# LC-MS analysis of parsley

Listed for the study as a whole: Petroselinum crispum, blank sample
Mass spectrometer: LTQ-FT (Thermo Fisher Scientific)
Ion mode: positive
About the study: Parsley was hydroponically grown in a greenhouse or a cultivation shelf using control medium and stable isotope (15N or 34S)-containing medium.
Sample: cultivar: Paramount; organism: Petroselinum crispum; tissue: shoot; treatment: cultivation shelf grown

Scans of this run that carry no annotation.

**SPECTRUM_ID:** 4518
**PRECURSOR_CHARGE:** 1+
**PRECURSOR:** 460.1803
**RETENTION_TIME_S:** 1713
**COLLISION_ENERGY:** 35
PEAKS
ion 165.998: 100
//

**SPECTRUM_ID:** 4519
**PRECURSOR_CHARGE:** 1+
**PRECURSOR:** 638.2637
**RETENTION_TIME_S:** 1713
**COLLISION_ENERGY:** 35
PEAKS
ion 292.970: 54
ion 296.744: 23
ion 320.765: 66
ion 338.946: 100
ion 461.484: 17
ion 472.927: 46
ion 476.247: 23
ion 504.106: 31
ion 618.749: 17
ion 620.383: 26
//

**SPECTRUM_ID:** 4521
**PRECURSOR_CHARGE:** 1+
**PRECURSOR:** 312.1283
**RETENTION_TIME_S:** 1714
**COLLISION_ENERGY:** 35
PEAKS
ion 104.999: 2
ion 231.008: 23
ion 248.804: 12
ion 259.062: 5
ion 276.884: 100
//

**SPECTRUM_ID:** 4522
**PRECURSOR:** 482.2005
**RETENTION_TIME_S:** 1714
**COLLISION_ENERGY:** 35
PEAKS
ion 166.012: 100
ion 320.368: 4
ion 350.246: 3
ion 437.987: 3
ion 463.529: 3
ion 464.441: 7
ion 469.725: 2
//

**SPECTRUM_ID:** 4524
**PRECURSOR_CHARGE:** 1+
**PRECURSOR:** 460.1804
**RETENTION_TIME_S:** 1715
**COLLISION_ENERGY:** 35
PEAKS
ion 165.992: 100
//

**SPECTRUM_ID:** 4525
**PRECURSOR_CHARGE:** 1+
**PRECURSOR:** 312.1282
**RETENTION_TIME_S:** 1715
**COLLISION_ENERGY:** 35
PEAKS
ion 104.951: 3
ion 230.999: 30
ion 248.248: 3
ion 249.027: 10
ion 259.044: 6
ion 277.081: 100
//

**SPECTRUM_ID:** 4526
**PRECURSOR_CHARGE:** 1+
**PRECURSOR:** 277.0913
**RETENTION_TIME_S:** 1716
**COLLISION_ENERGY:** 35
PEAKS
ion 127.096: 20
ion 191.114: 9
ion 204.988: 9
ion 216.951: 8
ion 231.066: 89
ion 233.246: 9
ion 234.132: 7
ion 235.133: 100
ion 249.096: 7
ion 259.056: 81
//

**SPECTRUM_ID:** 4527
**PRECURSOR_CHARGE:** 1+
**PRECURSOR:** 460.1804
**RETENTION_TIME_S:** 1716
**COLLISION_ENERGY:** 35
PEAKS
ion 166.013: 100
ion 167.072: 12
ion 314.140: 3
//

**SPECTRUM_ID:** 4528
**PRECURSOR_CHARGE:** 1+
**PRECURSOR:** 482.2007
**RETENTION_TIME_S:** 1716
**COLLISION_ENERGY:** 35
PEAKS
ion 166.105: 100
ion 186.081: 3
ion 187.208: 2
ion 234.170: 2
ion 350.051: 4
ion 438.009: 7
ion 446.290: 3
ion 464.257: 3
//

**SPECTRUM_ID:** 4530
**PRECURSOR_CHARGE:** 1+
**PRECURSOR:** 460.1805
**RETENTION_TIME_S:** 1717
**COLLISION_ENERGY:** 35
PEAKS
ion 166.037: 100
//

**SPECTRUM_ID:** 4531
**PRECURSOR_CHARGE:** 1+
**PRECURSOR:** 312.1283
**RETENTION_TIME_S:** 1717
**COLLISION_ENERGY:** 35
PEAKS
ion 104.982: 2
ion 231.007: 25
ion 248.866: 9
ion 259.137: 5
ion 276.872: 100
//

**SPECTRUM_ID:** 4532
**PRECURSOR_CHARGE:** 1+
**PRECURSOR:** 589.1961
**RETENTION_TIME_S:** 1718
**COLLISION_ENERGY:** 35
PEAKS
ion 274.317: 25
ion 284.859: 33
ion 295.219: 21
ion 456.757: 85
ion 485.154: 37
ion 544.401: 43
ion 565.879: 21
ion 567.024: 41
ion 570.612: 57
ion 571.371: 100
//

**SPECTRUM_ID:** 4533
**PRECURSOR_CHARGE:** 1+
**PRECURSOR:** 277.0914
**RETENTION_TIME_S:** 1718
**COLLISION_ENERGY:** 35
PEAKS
ion 126.993: 25
ion 196.204: 4
ion 198.967: 4
ion 217.160: 4
ion 230.966: 100
ion 232.965: 4
ion 235.199: 58
ion 259.086: 41
ion 268.121: 5
ion 268.731: 6
//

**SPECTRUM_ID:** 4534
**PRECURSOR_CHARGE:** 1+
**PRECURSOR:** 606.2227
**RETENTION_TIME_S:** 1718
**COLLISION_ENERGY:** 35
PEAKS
ion 231.010: 18
ion 352.792: 11
ion 393.034: 36
ion 401.318: 10
ion 402.249: 18
ion 410.859: 100
ion 426.389: 10
ion 437.345: 14
ion 587.277: 14
ion 588.240: 29
//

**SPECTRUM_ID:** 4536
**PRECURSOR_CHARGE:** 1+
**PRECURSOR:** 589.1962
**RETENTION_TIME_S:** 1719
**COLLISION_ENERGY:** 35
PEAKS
ion 264.228: 40
ion 277.085: 30
ion 352.151: 32
ion 388.423: 31
ion 413.341: 28
ion 540.151: 42
ion 570.716: 100
ion 571.553: 72
ion 578.104: 71
ion 580.009: 34
//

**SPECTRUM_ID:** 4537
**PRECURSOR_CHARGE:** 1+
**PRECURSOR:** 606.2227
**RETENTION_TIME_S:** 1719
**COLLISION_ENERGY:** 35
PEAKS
ion 343.414: 23
ion 380.800: 21
ion 392.914: 39
ion 402.290: 73
ion 410.856: 100
ion 474.193: 21
ion 540.146: 19
ion 558.394: 21
ion 569.078: 17
ion 588.256: 20
//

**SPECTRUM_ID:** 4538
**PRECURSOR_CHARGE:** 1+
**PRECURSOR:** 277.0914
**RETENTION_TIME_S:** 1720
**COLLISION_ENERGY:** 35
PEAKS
ion 126.926: 28
ion 184.073: 5
ion 217.243: 4
ion 228.994: 6
ion 230.995: 100
ion 232.202: 5
ion 235.219: 53
ion 241.255: 4
ion 259.114: 53
ion 268.122: 11
//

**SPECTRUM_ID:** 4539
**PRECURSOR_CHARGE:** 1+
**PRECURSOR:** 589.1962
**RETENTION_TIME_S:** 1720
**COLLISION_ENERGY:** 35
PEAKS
ion 425.086: 34
ion 466.816: 39
ion 542.529: 32
ion 557.092: 40
ion 559.610: 36
ion 560.888: 39
ion 572.655: 100
ion 573.594: 33
ion 580.784: 54
ion 582.201: 37
//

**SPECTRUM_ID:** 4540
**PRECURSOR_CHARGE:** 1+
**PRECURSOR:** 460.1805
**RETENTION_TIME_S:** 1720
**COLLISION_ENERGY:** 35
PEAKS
ion 165.985: 100
ion 167.111: 14
ion 213.010: 2
ion 219.137: 3
ion 291.117: 5
ion 314.085: 34
ion 339.227: 2
ion 438.011: 8
ion 442.346: 3
ion 443.292: 5
//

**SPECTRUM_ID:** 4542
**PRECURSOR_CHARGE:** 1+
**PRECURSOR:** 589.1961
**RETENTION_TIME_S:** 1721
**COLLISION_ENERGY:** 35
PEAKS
ion 262.960: 28
ion 423.730: 39
ion 432.722: 23
ion 442.298: 52
ion 478.755: 32
ion 517.343: 41
ion 522.345: 24
ion 560.867: 22
ion 571.250: 100
ion 579.961: 51
//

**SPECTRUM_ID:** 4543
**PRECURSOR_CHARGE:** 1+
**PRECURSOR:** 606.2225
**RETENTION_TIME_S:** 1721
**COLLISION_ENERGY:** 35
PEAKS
ion 311.179: 36
ion 392.839: 47
ion 402.197: 100
ion 410.377: 53
ion 411.056: 83
ion 472.317: 42
ion 496.196: 31
ion 569.387: 28
ion 587.743: 42
ion 588.432: 45
//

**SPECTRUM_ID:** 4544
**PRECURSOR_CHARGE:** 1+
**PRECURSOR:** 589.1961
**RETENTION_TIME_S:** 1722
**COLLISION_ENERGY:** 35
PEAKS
ion 440.063: 21
ion 456.991: 38
ion 482.684: 23
ion 544.166: 23
ion 555.527: 22
ion 558.779: 23
ion 568.367: 22
ion 571.311: 23
ion 572.352: 45
ion 578.804: 100
//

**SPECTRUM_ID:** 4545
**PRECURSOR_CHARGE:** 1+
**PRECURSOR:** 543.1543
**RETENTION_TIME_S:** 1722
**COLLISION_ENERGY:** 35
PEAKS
ion 367.198: 54
ion 395.207: 52
ion 457.190: 39
ion 460.348: 31
ion 496.815: 79
ion 507.339: 41
ion 514.235: 30
ion 524.566: 44
ion 525.451: 100
ion 534.354: 34
//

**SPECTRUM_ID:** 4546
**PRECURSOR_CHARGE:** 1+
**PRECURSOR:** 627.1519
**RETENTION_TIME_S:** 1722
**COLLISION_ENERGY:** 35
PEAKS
ion 333.041: 3
ion 349.189: 6
ion 464.324: 3
ion 479.300: 6
ion 497.221: 17
ion 522.751: 3
ion 539.185: 100
ion 563.283: 3
ion 583.315: 4
ion 609.352: 5
//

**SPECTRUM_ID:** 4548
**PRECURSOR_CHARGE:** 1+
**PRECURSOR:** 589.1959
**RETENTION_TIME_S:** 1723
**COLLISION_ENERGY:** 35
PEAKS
ion 444.386: 24
ion 447.357: 25
ion 458.484: 23
ion 492.337: 51
ion 503.224: 26
ion 522.740: 63
ion 546.466: 70
ion 571.272: 45
ion 572.266: 100
ion 581.393: 24
//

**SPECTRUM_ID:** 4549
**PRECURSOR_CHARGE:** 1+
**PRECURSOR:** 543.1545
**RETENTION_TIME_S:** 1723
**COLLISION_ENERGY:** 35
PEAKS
ion 411.026: 34
ion 444.904: 30
ion 469.477: 20
ion 477.346: 21
ion 479.141: 38
ion 496.382: 31
ion 497.132: 74
ion 507.231: 41
ion 524.620: 100
ion 525.405: 66
//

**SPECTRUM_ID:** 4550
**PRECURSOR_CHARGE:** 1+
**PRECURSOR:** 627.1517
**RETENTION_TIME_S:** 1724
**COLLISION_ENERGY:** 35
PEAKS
ion 349.190: 11
ion 464.102: 5
ion 479.462: 5
ion 497.244: 19
ion 539.122: 100
ion 541.089: 6
ion 569.496: 4
ion 583.008: 9
ion 604.435: 4
ion 609.208: 5
//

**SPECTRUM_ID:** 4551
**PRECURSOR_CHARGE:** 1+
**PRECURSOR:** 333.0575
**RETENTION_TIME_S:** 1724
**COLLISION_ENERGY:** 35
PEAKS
ion 136.978: 5
ion 228.890: 8
ion 246.855: 13
ion 289.093: 100
ion 300.332: 11
ion 314.384: 20
ion 315.134: 31
ion 316.219: 15
ion 317.900: 10
ion 324.398: 14
//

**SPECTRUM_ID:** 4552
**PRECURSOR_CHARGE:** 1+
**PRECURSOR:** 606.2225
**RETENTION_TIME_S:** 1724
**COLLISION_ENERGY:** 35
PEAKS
ion 245.153: 26
ion 291.144: 17
ion 380.860: 14
ion 407.278: 100
ion 427.388: 17
ion 445.192: 56
ion 462.423: 24
ion 501.291: 17
ion 574.129: 34
ion 589.029: 22
//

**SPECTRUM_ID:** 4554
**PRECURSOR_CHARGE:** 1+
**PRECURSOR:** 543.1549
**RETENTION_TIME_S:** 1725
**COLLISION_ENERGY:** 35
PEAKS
ion 199.194: 23
ion 244.154: 22
ion 314.845: 24
ion 366.358: 32
ion 425.088: 19
ion 478.780: 90
ion 479.424: 38
ion 497.148: 58
ion 524.272: 23
ion 525.109: 100
//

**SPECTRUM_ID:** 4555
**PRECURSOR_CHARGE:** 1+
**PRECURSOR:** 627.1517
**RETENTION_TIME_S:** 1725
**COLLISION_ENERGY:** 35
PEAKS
ion 331.157: 2
ion 333.071: 4
ion 349.127: 3
ion 471.335: 3
ion 494.431: 2
ion 497.308: 9
ion 539.222: 100
ion 578.763: 4
ion 583.058: 11
ion 609.236: 5
//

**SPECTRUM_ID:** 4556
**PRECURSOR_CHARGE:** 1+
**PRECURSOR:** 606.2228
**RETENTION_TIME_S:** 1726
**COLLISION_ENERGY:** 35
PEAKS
ion 245.134: 40
ion 313.105: 11
ion 352.118: 13
ion 407.356: 100
ion 410.856: 14
ion 445.351: 78
ion 459.172: 12
ion 473.202: 20
ion 589.308: 69
ion 597.616: 13
//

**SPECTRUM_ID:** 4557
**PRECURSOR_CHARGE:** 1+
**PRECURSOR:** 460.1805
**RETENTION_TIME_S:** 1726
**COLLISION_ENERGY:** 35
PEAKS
ion 165.999: 100
ion 167.130: 4
ion 314.066: 15
ion 438.123: 3
ion 443.253: 3
//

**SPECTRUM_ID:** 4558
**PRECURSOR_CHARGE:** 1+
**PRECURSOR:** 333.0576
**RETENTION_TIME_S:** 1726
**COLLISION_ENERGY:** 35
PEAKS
ion 169.071: 8
ion 225.048: 8
ion 247.087: 9
ion 273.213: 9
ion 289.172: 100
ion 310.340: 13
ion 312.380: 15
ion 313.817: 7
ion 315.122: 29
ion 324.815: 12
//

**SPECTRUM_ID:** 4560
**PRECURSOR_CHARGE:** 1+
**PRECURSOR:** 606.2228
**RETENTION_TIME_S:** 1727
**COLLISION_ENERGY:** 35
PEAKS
ion 245.196: 40
ion 407.324: 100
ion 445.387: 64
ion 473.281: 27
ion 478.358: 16
ion 487.758: 19
ion 505.972: 27
ion 561.075: 18
ion 588.592: 39
ion 589.424: 27
//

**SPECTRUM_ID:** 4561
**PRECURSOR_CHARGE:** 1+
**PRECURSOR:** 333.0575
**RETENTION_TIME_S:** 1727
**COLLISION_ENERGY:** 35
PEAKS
ion 129.109: 10
ion 213.014: 12
ion 243.103: 12
ion 260.956: 8
ion 286.967: 10
ion 289.146: 100
ion 314.204: 22
ion 315.107: 38
ion 316.263: 6
ion 317.820: 6
//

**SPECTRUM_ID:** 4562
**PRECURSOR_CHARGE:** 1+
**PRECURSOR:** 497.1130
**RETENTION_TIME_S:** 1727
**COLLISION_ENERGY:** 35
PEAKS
ion 319.235: 73
ion 320.219: 100
ion 321.251: 38
ion 419.912: 14
ion 455.185: 9
ion 461.045: 19
ion 470.565: 7
ion 478.349: 9
ion 479.076: 74
ion 487.850: 10
//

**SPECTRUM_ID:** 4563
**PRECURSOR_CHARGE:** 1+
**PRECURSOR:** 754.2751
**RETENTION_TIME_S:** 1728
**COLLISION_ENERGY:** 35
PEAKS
ion 345.398: 35
ion 393.048: 54
ion 408.330: 100
ion 410.944: 57
ion 578.162: 36
ion 583.242: 89
ion 632.081: 65
ion 693.523: 45
ion 719.263: 50
ion 733.810: 71
//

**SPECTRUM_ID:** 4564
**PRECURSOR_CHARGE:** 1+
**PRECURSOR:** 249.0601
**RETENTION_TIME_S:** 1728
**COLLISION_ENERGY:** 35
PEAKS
ion 126.972: 37
ion 145.121: 8
ion 160.841: 6
ion 172.830: 16
ion 189.134: 10
ion 193.098: 10
ion 202.903: 5
ion 205.010: 6
ion 219.078: 6
ion 231.061: 100
//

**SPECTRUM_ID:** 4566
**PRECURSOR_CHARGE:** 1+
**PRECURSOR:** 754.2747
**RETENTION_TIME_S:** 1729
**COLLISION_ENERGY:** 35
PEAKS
ion 365.159: 26
ion 423.338: 63
ion 536.131: 17
ion 542.282: 18
ion 550.218: 95
ion 584.286: 39
ion 624.061: 31
ion 736.231: 100
ion 737.561: 24
ion 738.462: 20
//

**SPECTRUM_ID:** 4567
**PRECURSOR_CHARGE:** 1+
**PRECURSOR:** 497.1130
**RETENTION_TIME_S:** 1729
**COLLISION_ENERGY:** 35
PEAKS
ion 231.136: 5
ion 319.201: 65
ion 320.229: 100
ion 321.171: 25
ion 455.265: 9
ion 458.726: 5
ion 461.090: 5
ion 470.010: 11
ion 475.256: 7
ion 478.952: 42
//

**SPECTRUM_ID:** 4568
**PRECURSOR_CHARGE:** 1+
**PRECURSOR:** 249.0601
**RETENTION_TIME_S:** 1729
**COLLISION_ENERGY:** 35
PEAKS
ion 127.037: 34
ion 168.143: 22
ion 172.979: 12
ion 193.127: 26
ion 203.004: 16
ion 205.161: 25
ion 207.037: 13
ion 213.149: 14
ion 231.080: 100
ion 232.138: 10
//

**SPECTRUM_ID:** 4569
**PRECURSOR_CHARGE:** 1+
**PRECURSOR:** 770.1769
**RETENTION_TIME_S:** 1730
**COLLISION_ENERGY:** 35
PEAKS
ion 538.252: 2
ion 548.175: 2
ion 554.214: 6
ion 566.274: 37
ion 623.246: 3
ion 641.230: 100
ion 677.271: 2
ion 695.328: 18
ion 752.248: 10
//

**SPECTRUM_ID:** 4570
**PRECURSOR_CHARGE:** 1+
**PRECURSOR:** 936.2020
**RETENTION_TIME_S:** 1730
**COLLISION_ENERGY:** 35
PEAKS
ion 388.166: 49
ion 470.121: 62
ion 556.116: 64
ion 594.125: 65
ion 641.316: 83
ion 642.196: 20
ion 674.544: 30
ion 837.252: 57
ion 853.298: 76
ion 900.448: 100
//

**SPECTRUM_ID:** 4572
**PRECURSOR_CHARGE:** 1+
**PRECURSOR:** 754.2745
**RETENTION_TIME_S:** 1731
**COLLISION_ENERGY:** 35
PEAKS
ion 409.195: 15
ion 439.094: 19
ion 460.318: 37
ion 483.500: 18
ion 550.437: 27
ion 584.286: 100
ion 652.659: 22
ion 670.214: 17
ion 736.051: 29
ion 738.679: 49
//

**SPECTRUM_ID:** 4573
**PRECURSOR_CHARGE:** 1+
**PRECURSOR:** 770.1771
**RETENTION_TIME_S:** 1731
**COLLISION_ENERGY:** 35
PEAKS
ion 512.206: 2
ion 538.222: 2
ion 548.281: 2
ion 554.284: 5
ion 566.239: 35
ion 623.349: 2
ion 641.162: 100
ion 677.222: 3
ion 695.180: 14
ion 752.263: 8
//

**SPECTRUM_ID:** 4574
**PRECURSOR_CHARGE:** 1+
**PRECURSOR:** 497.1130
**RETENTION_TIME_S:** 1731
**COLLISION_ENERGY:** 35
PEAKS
ion 319.302: 60
ion 320.171: 100
ion 321.212: 27
ion 387.058: 4
ion 420.890: 4
ion 440.123: 6
ion 460.801: 7
ion 461.427: 6
ion 467.432: 4
ion 478.794: 30
//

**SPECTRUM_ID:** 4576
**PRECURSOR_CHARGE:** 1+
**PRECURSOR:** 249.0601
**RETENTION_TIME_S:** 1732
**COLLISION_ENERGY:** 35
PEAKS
ion 105.046: 7
ion 127.036: 40
ion 173.037: 7
ion 189.066: 7
ion 193.083: 32
ion 203.115: 12
ion 207.249: 10
ion 221.082: 6
ion 230.134: 7
ion 231.070: 100
//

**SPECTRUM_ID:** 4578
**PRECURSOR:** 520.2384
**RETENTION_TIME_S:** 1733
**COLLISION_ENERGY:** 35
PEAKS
ion 165.971: 100
ion 298.114: 5
ion 373.275: 2
ion 502.322: 8
//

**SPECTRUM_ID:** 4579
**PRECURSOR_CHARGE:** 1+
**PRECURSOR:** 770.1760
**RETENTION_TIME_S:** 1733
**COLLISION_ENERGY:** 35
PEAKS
ion 512.247: 2
ion 548.260: 3
ion 554.227: 4
ion 566.184: 38
ion 623.316: 3
ion 641.218: 100
ion 677.191: 3
ion 695.291: 17
ion 752.230: 9
//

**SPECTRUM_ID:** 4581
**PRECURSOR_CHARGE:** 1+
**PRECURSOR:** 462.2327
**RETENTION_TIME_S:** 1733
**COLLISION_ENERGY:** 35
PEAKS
ion 134.990: 3
ion 166.041: 100
ion 166.998: 16
ion 168.126: 5
ion 296.833: 4
ion 314.321: 19
ion 444.117: 4
//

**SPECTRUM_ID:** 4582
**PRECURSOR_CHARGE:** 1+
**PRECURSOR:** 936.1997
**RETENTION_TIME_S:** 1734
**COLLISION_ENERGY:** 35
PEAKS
ion 444.965: 51
ion 553.091: 36
ion 555.924: 40
ion 623.113: 30
ion 642.251: 96
ion 644.420: 63
ion 684.475: 41
ion 755.487: 41
ion 889.773: 100
ion 900.530: 50
//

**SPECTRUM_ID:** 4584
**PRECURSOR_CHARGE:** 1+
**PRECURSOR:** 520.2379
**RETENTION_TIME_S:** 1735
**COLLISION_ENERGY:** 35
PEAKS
ion 165.987: 100
ion 298.134: 5
ion 501.458: 3
ion 502.333: 3
//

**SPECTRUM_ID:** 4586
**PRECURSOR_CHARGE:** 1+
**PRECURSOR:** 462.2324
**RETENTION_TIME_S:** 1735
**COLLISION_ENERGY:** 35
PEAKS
ion 134.962: 4
ion 166.016: 100
ion 167.033: 16
ion 168.027: 6
ion 296.764: 4
ion 314.236: 6
ion 315.121: 3
//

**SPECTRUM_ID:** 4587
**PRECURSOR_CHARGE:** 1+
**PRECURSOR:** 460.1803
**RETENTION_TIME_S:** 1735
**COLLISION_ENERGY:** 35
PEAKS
ion 166.050: 100
ion 167.018: 43
ion 296.770: 2
ion 314.182: 12
//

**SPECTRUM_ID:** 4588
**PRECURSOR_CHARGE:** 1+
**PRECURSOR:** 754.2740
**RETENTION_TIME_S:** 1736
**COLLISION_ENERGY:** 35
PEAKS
ion 484.444: 42
ion 575.255: 33
ion 584.482: 100
ion 585.572: 73
ion 623.326: 25
ion 625.388: 56
ion 655.545: 24
ion 681.454: 34
ion 734.327: 45
ion 746.679: 43
//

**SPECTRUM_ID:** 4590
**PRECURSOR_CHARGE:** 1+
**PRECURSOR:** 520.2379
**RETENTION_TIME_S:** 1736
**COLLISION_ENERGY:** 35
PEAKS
ion 165.994: 100
ion 298.183: 4
ion 502.462: 2
//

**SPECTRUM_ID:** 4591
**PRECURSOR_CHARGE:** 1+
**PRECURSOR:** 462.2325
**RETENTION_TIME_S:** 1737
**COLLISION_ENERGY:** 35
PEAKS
ion 134.980: 2
ion 166.020: 100
ion 167.066: 35
ion 168.111: 2
ion 314.136: 7
//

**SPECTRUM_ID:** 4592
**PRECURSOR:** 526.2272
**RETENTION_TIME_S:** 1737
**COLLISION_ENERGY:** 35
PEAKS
ion 166.030: 100
ion 350.232: 2
ion 507.716: 3
//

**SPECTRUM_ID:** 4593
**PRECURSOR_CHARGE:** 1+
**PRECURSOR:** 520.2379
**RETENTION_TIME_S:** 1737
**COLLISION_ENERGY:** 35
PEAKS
ion 165.981: 100
ion 166.983: 52
ion 297.928: 8
ion 299.287: 4
ion 359.137: 5
ion 461.936: 11
ion 496.705: 47
ion 498.462: 4
ion 502.291: 12
ion 503.316: 7
//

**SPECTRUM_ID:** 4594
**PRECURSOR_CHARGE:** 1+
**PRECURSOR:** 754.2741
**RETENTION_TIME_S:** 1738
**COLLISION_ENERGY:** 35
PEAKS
ion 297.967: 44
ion 584.185: 100
ion 585.232: 33
ion 696.759: 53
ion 720.710: 54
ion 733.831: 48
ion 734.865: 63
ion 738.401: 51
ion 739.599: 55
ion 741.825: 50
//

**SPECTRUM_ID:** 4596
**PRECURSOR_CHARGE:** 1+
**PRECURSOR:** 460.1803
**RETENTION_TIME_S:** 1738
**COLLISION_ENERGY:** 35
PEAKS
ion 165.978: 100
//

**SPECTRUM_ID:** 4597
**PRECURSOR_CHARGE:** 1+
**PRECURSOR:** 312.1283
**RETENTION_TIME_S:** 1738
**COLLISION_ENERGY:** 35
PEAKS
ion 104.913: 3
ion 230.994: 22
ion 248.788: 10
ion 259.038: 5
ion 276.837: 100
//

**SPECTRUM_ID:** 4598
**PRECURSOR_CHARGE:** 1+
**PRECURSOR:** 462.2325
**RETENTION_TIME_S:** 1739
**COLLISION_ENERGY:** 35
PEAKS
ion 135.061: 2
ion 166.023: 100
ion 167.046: 31
ion 168.144: 3
ion 296.890: 2
ion 314.175: 4
//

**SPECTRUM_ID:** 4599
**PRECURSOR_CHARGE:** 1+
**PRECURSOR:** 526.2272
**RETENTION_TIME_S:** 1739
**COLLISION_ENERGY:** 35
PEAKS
ion 166.019: 100
//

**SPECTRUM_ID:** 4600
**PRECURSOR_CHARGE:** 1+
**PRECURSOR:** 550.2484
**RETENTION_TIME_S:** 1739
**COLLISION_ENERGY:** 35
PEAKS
ion 166.102: 100
ion 222.917: 8
ion 252.895: 21
ion 295.173: 4
ion 298.084: 26
ion 417.857: 9
ion 421.111: 6
ion 531.676: 5
ion 537.683: 4
ion 541.613: 4
//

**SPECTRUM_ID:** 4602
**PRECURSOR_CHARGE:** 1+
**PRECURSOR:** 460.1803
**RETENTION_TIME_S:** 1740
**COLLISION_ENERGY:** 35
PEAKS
ion 165.998: 100
//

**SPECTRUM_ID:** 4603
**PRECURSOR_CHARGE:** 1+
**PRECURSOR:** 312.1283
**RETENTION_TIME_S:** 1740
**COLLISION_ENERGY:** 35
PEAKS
ion 104.967: 2
ion 127.012: 2
ion 231.028: 20
ion 248.947: 10
ion 259.095: 6
ion 276.864: 100
//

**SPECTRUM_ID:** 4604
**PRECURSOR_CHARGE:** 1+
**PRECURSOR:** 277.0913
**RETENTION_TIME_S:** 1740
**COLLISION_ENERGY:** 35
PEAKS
ion 126.936: 12
ion 203.079: 10
ion 219.164: 5
ion 230.982: 63
ion 235.177: 100
ion 241.106: 5
ion 246.999: 6
ion 249.118: 7
ion 259.226: 48
ion 268.172: 13
//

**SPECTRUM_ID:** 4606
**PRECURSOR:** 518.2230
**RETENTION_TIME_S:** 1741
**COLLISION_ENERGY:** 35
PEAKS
ion 166.039: 100
ion 173.010: 3
ion 281.107: 4
ion 299.114: 9
ion 316.972: 4
ion 334.934: 12
ion 352.976: 3
ion 500.273: 5
//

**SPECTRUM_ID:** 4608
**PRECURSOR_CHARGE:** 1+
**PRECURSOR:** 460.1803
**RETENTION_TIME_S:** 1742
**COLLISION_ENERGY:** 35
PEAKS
ion 166.004: 100
//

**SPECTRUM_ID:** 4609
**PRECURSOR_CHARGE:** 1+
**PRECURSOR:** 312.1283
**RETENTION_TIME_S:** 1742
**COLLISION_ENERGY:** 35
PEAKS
ion 104.905: 3
ion 231.001: 22
ion 248.967: 7
ion 259.060: 5
ion 276.871: 100
//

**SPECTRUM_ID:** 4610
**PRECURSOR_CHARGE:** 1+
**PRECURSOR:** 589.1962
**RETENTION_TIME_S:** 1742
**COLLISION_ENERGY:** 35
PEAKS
ion 245.126: 64
ion 374.319: 22
ion 413.158: 100
ion 420.347: 19
ion 456.377: 55
ion 493.808: 47
ion 512.464: 22
ion 559.638: 22
ion 570.790: 55
ion 571.561: 31
//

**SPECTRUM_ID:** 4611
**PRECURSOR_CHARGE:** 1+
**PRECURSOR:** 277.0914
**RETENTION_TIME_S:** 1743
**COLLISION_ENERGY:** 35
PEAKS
ion 126.935: 18
ion 187.096: 6
ion 193.085: 7
ion 211.035: 6
ion 230.949: 54
ion 235.125: 100
ion 249.000: 6
ion 259.158: 50
ion 260.205: 8
ion 267.743: 6
//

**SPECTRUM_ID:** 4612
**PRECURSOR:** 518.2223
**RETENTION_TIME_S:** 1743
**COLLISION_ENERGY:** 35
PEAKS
ion 165.988: 100
ion 172.975: 3
ion 281.151: 2
ion 299.079: 9
ion 317.097: 5
ion 334.999: 13
ion 500.204: 4
ion 501.409: 2
//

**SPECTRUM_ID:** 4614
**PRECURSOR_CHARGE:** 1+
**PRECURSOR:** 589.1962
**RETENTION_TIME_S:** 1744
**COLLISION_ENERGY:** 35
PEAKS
ion 165.865: 38
ion 243.005: 29
ion 346.345: 38
ion 413.298: 100
ion 473.315: 29
ion 508.445: 32
ion 525.287: 22
ion 536.672: 29
ion 570.329: 22
ion 571.335: 55
//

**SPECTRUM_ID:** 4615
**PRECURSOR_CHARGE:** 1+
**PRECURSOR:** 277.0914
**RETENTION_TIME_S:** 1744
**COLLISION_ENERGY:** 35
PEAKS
ion 126.928: 39
ion 177.073: 8
ion 217.091: 11
ion 221.164: 8
ion 229.077: 8
ion 231.111: 95
ion 235.226: 100
ion 247.203: 6
ion 259.084: 68
ion 268.074: 11
//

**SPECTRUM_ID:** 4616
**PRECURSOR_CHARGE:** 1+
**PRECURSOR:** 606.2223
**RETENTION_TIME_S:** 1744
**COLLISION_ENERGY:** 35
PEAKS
ion 314.171: 27
ion 318.811: 31
ion 395.120: 49
ion 427.007: 51
ion 443.239: 28
ion 526.543: 23
ion 569.372: 31
ion 587.464: 100
ion 588.405: 88
ion 589.339: 23
//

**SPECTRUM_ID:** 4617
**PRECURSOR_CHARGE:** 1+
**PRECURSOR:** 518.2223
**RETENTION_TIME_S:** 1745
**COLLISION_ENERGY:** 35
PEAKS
ion 166.014: 100
ion 173.013: 4
ion 281.130: 5
ion 299.120: 4
ion 316.996: 5
ion 335.046: 8
ion 500.140: 3
ion 501.307: 3
//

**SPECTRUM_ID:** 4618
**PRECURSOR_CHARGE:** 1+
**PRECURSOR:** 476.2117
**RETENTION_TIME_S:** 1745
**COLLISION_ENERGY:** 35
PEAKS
ion 148.959: 4
ion 166.011: 100
ion 311.043: 3
ion 329.259: 10
ion 357.178: 4
ion 458.528: 5
//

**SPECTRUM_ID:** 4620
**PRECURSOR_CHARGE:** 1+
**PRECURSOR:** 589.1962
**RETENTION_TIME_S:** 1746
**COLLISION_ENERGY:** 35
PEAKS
ion 360.380: 52
ion 409.339: 52
ion 413.224: 97
ion 427.722: 56
ion 429.365: 59
ion 439.837: 66
ion 461.249: 73
ion 468.453: 45
ion 545.708: 100
ion 571.699: 84
//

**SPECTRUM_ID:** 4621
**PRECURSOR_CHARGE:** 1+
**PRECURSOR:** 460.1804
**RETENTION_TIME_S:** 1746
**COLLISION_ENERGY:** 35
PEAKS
ion 166.030: 100
ion 167.073: 56
ion 219.117: 3
ion 291.039: 4
ion 299.155: 3
ion 314.197: 32
ion 415.254: 3
ion 438.086: 6
ion 443.098: 8
//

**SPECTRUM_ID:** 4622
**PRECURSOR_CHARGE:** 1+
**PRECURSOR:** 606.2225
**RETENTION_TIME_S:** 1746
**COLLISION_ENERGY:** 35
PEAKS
ion 312.048: 34
ion 356.247: 32
ion 427.300: 40
ion 443.325: 62
ion 490.246: 52
ion 543.468: 51
ion 544.365: 47
ion 587.414: 100
ion 588.295: 79
ion 590.914: 40
//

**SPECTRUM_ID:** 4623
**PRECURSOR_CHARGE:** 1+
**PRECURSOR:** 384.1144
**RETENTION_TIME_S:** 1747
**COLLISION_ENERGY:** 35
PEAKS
ion 252.074: 100
//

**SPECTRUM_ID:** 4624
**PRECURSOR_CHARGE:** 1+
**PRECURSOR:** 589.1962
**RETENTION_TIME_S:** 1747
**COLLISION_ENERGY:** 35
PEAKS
ion 387.198: 33
ion 413.252: 100
ion 414.301: 30
ion 423.198: 19
ion 427.297: 19
ion 546.045: 35
ion 553.944: 30
ion 571.427: 27
ion 572.378: 49
ion 584.434: 47
//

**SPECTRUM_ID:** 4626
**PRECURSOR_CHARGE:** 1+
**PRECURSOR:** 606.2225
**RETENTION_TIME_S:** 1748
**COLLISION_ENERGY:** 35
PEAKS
ion 375.988: 26
ion 395.270: 39
ion 417.308: 31
ion 425.809: 24
ion 427.002: 53
ion 544.058: 25
ion 570.492: 29
ion 587.404: 68
ion 588.342: 100
ion 596.356: 24
//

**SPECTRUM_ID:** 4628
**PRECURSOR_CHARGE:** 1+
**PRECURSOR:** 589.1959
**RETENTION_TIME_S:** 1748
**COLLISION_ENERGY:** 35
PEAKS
ion 413.200: 64
ion 414.072: 32
ion 442.338: 27
ion 485.280: 34
ion 525.617: 27
ion 543.215: 34
ion 554.391: 34
ion 557.115: 26
ion 571.109: 49
ion 572.326: 100
//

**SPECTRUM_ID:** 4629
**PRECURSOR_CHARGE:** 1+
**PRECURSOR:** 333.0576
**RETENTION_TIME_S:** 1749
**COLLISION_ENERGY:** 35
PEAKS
ion 152.985: 12
ion 171.017: 100
ion 185.067: 28
ion 247.078: 19
ion 261.246: 31
ion 287.316: 34
ion 289.056: 57
ion 314.125: 14
ion 315.152: 48
ion 323.358: 12
//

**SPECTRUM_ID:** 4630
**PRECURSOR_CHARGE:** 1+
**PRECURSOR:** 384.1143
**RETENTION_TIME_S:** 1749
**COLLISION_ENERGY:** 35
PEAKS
ion 252.050: 100
//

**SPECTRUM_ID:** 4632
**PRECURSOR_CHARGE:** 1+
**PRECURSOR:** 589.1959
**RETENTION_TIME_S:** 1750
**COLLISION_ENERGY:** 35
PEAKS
ion 413.088: 100
ion 414.289: 54
ion 444.236: 28
ion 503.980: 37
ion 527.206: 32
ion 545.079: 34
ion 564.008: 32
ion 569.259: 26
ion 571.391: 51
ion 572.458: 96
//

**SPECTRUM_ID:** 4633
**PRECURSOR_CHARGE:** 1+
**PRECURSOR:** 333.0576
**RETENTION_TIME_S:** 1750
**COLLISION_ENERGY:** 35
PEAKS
ion 171.095: 58
ion 184.882: 17
ion 247.088: 17
ion 261.143: 18
ion 287.266: 25
ion 289.070: 100
ion 301.235: 25
ion 314.205: 19
ion 315.247: 61
ion 327.141: 13
//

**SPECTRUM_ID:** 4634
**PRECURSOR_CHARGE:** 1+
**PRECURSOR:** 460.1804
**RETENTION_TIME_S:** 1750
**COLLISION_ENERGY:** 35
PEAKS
ion 166.004: 100
ion 167.114: 7
ion 291.054: 3
ion 314.098: 14
ion 438.078: 3
ion 443.093: 4
//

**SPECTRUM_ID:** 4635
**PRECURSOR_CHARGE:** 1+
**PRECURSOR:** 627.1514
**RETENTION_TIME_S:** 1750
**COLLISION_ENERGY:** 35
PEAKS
ion 333.088: 12
ion 464.208: 6
ion 465.172: 5
ion 471.433: 18
ion 479.346: 7
ion 497.273: 20
ion 539.161: 100
ion 552.816: 6
ion 608.714: 12
ion 609.396: 7
//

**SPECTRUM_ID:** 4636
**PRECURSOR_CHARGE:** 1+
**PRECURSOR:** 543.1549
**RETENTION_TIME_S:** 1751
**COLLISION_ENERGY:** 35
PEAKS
ion 317.224: 45
ion 363.064: 35
ion 380.277: 100
ion 381.345: 39
ion 409.215: 50
ion 479.009: 43
ion 507.336: 31
ion 524.530: 57
ion 525.339: 59
ion 533.979: 30
//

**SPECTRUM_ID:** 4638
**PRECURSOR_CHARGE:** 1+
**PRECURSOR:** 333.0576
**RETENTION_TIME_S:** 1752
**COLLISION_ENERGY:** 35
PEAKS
ion 109.030: 11
ion 123.093: 12
ion 170.953: 70
ion 185.210: 13
ion 216.918: 14
ion 261.131: 36
ion 286.705: 40
ion 289.019: 100
ion 304.780: 14
ion 315.234: 49
//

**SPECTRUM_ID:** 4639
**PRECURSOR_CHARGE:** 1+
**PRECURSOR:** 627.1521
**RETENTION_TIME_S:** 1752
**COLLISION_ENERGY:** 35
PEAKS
ion 333.043: 10
ion 349.237: 10
ion 464.991: 5
ion 471.338: 17
ion 480.531: 5
ion 497.171: 15
ion 526.946: 3
ion 539.204: 100
ion 608.030: 3
ion 609.373: 13
//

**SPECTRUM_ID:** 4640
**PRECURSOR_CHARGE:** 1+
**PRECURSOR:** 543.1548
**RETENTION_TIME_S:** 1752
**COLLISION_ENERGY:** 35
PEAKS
ion 317.127: 81
ion 326.137: 19
ion 379.802: 28
ion 381.365: 43
ion 409.214: 36
ion 461.229: 24
ion 499.167: 20
ion 524.097: 30
ion 525.403: 100
ion 531.174: 53
//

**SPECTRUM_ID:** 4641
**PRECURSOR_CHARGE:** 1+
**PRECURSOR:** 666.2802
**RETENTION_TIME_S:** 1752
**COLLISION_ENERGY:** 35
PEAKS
ion 456.037: 18
ion 468.034: 45
ion 473.201: 19
ion 511.968: 32
ion 515.717: 21
ion 519.179: 18
ion 640.001: 100
ion 645.177: 24
ion 648.356: 22
ion 656.656: 23
//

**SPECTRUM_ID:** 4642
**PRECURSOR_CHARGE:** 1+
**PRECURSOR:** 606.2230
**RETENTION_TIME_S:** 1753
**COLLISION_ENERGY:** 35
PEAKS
ion 431.201: 32
ion 460.273: 55
ion 486.675: 27
ion 526.134: 27
ion 529.111: 37
ion 532.311: 47
ion 571.212: 28
ion 588.482: 44
ion 589.466: 100
ion 595.594: 30
//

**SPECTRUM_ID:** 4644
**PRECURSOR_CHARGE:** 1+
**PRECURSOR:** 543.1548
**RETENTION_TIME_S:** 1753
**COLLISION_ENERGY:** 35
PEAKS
ion 317.161: 100
ion 367.195: 6
ion 380.230: 42
ion 381.278: 18
ion 395.977: 11
ion 397.192: 7
ion 409.315: 18
ion 496.680: 14
ion 499.394: 17
ion 524.798: 24
//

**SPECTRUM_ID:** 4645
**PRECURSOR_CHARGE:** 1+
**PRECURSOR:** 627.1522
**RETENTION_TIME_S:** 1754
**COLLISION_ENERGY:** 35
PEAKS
ion 335.258: 5
ion 349.158: 8
ion 465.191: 6
ion 471.319: 11
ion 493.414: 4
ion 497.261: 17
ion 539.132: 100
ion 600.752: 5
ion 608.267: 5
ion 609.210: 9
//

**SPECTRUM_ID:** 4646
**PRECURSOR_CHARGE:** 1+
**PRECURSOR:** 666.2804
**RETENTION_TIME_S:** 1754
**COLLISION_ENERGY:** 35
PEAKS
ion 370.987: 100
ion 468.408: 83
ion 537.148: 56
ion 563.049: 49
ion 590.968: 76
ion 602.460: 48
ion 628.415: 79
ion 637.978: 45
ion 648.014: 92
ion 648.918: 50
//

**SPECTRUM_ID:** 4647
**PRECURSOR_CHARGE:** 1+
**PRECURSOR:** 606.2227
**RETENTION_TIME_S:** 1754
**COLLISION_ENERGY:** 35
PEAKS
ion 316.017: 16
ion 413.159: 17
ion 414.213: 24
ion 474.191: 16
ion 495.478: 13
ion 539.583: 52
ion 561.160: 15
ion 571.086: 19
ion 588.293: 49
ion 589.204: 100
//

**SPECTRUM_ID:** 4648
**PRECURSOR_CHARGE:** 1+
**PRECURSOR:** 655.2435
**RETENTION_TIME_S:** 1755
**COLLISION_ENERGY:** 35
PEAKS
ion 361.152: 93
ion 410.841: 41
ion 493.341: 90
ion 508.247: 47
ion 574.853: 50
ion 592.345: 48
ion 602.551: 45
ion 611.327: 57
ion 630.544: 43
ion 637.368: 100
//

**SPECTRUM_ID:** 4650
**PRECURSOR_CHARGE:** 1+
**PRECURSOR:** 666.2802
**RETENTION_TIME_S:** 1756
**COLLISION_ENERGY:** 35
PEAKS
ion 271.124: 35
ion 372.404: 38
ion 406.308: 34
ion 413.224: 35
ion 434.492: 39
ion 458.185: 60
ion 504.345: 52
ion 519.181: 60
ion 535.986: 53
ion 647.906: 100
//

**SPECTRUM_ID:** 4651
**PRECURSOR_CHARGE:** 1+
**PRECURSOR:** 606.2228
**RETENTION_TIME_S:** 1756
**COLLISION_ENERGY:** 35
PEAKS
ion 430.861: 23
ion 444.148: 80
ion 445.294: 37
ion 459.336: 47
ion 473.161: 27
ion 477.342: 27
ion 495.238: 37
ion 563.021: 25
ion 588.109: 100
ion 589.284: 90
//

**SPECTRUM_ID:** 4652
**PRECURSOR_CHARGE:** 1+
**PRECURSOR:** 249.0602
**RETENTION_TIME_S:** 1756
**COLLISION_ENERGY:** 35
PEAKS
ion 114.925: 7
ion 127.017: 28
ion 172.870: 13
ion 193.007: 11
ion 197.113: 6
ion 203.090: 4
ion 207.093: 7
ion 213.057: 6
ion 221.151: 9
ion 230.924: 100
//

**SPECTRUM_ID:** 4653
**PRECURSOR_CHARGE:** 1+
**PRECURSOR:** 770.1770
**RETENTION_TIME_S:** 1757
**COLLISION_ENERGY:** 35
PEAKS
ion 512.168: 2
ion 538.264: 2
ion 554.214: 4
ion 566.261: 35
ion 623.227: 3
ion 641.211: 100
ion 695.223: 17
ion 752.255: 9
//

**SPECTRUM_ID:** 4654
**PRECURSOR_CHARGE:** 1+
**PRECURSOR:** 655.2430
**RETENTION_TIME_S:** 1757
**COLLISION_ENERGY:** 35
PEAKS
ion 361.149: 84
ion 429.026: 84
ion 492.716: 74
ion 533.006: 60
ion 580.228: 65
ion 596.701: 77
ion 610.951: 64
ion 629.266: 100
ion 636.235: 91
ion 637.399: 84
//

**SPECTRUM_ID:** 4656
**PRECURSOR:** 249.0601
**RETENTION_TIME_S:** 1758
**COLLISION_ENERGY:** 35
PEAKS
ion 114.927: 3
ion 126.987: 34
ion 144.915: 6
ion 172.947: 16
ion 189.080: 4
ion 193.110: 7
ion 203.063: 4
ion 212.972: 7
ion 219.006: 3
ion 230.932: 100
//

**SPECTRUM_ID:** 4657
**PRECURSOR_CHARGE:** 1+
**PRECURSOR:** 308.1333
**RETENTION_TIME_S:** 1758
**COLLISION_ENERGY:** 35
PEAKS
ion 100.059: 6
ion 110.061: 4
ion 128.055: 8
ion 145.973: 100
ion 179.057: 4
//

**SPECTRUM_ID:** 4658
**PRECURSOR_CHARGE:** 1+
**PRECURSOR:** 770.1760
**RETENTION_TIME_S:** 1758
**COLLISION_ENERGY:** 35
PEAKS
ion 308.205: 2
ion 512.180: 3
ion 548.268: 3
ion 554.270: 4
ion 566.164: 37
ion 623.325: 3
ion 641.283: 100
ion 677.252: 3
ion 695.236: 17
ion 752.332: 9
//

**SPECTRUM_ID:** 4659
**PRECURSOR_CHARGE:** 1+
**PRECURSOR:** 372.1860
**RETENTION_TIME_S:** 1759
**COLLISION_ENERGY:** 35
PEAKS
ion 114.981: 10
ion 222.748: 26
ion 240.187: 6
ion 258.151: 12
ion 258.937: 33
ion 294.333: 24
ion 295.061: 100
ion 353.175: 13
ion 354.138: 36
ion 354.910: 52
//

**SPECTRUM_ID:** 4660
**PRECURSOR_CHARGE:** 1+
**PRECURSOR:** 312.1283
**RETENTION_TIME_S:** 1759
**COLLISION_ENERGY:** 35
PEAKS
ion 231.224: 7
ion 232.076: 19
ion 249.071: 6
ion 249.975: 10
ion 260.083: 5
ion 267.144: 2
ion 277.309: 27
ion 277.966: 100
ion 295.256: 4
ion 296.281: 2
//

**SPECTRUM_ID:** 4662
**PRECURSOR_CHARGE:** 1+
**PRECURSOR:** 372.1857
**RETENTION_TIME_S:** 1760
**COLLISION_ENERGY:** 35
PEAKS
ion 114.971: 9
ion 150.107: 3
ion 222.905: 16
ion 241.000: 3
ion 258.202: 12
ion 258.877: 30
ion 294.158: 11
ion 294.994: 100
ion 354.192: 32
ion 354.894: 41
//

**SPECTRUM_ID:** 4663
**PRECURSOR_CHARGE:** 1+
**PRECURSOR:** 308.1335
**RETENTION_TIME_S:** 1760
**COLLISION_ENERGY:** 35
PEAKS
ion 100.002: 6
ion 110.050: 4
ion 128.012: 9
ion 146.015: 100
ion 179.082: 3
ion 290.108: 2
//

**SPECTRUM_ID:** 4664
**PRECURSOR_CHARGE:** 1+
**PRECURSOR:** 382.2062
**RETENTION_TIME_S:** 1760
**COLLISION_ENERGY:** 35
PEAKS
ion 167.070: 21
ion 220.157: 24
ion 292.174: 7
ion 310.193: 9
ion 311.243: 12
ion 328.268: 20
ion 329.023: 15
ion 363.339: 15
ion 364.319: 100
ion 372.861: 11
//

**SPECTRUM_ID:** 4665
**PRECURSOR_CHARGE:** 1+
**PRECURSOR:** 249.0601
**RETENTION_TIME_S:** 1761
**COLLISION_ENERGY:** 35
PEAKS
ion 109.010: 8
ion 114.969: 6
ion 126.994: 47
ion 173.117: 29
ion 193.110: 9
ion 203.118: 9
ion 205.026: 6
ion 212.997: 11
ion 221.056: 9
ion 231.151: 100
//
